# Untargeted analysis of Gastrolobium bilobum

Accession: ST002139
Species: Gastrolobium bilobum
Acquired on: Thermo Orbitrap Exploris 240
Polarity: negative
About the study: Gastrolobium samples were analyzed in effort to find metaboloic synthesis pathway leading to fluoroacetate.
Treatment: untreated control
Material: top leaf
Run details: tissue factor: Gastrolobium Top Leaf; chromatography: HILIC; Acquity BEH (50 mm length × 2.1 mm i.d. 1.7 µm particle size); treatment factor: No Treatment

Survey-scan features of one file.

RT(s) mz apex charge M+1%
212 265.8510 5.4e4 - -
212 218.8765 1.2e5 - -
212 199.8051 5.3e4 - -
213 221.8746 5.7e4 - -
213 101.9337 5.4e5 - -
213 259.8162 1.1e5 - -
213 173.8288 7.4e4 - -
213 189.8615 6.8e4 - -
213 317.8304 6.4e4 - -
213 300.9200 5.6e4 - -
213 243.8993 4.8e5 - -
213 216.8806 1.8e5 - -
213 197.8080 1.3e5 - -
213 155.8657 1.2e5 - -
213 221.9029 8.0e4 - -
213 228.9046 8.0e4 - -
213 191.8579 6.6e4 - -
214 245.8948 2.2e5 - -
214 196.8531 1.5e5 - -
214 229.9010 1.2e5 - -
214 68.9957 7.7e4 - -
214 316.9093 1.1e5 - -
214 248.9218 2.7e5 - -
214 194.8557 1.6e5 - -
214 318.7374 5.6e4 - -
214 277.9065 5.3e4 - -
214 68.9957 8.6e4 - -
214 226.9092 1.7e5 - -
215 195.8109 9.7e4 - -
215 135.8948 9.0e4 - -
215 130.9396 5.3e4 - -
215 68.9957 7.2e4 - -
215 182.9000 5.1e4 - -
216 145.9236 6.5e5 - -
217 93.0079 3.7e5 - -
217 297.1530 6.1e4 - -
217 316.7391 1.3e5 - -
217 227.0548 5.5e4 - -
217 115.9207 3.3e5 - -
217 98.9391 3.5e5 - -
218 102.9378 6.0e4 - -
219 218.8487 5.5e4 - -
220 100.9286 5.6e4 - -
220 98.9391 3.9e5 - -
221 100.9289 5.2e4 - -
221 68.9958 7.6e4 - -
221 135.8948 1.0e5 - -
221 93.0079 3.4e5 - -
222 80.9748 9.5e4 - -
222 227.0585 6.5e4 - -
222 80.0016 5.4e4 - -
224 98.9391 4.5e5 - -
225 144.9313 5.4e4 - -
225 130.9396 1.1e5 - -
226 98.9391 4.4e5 - -
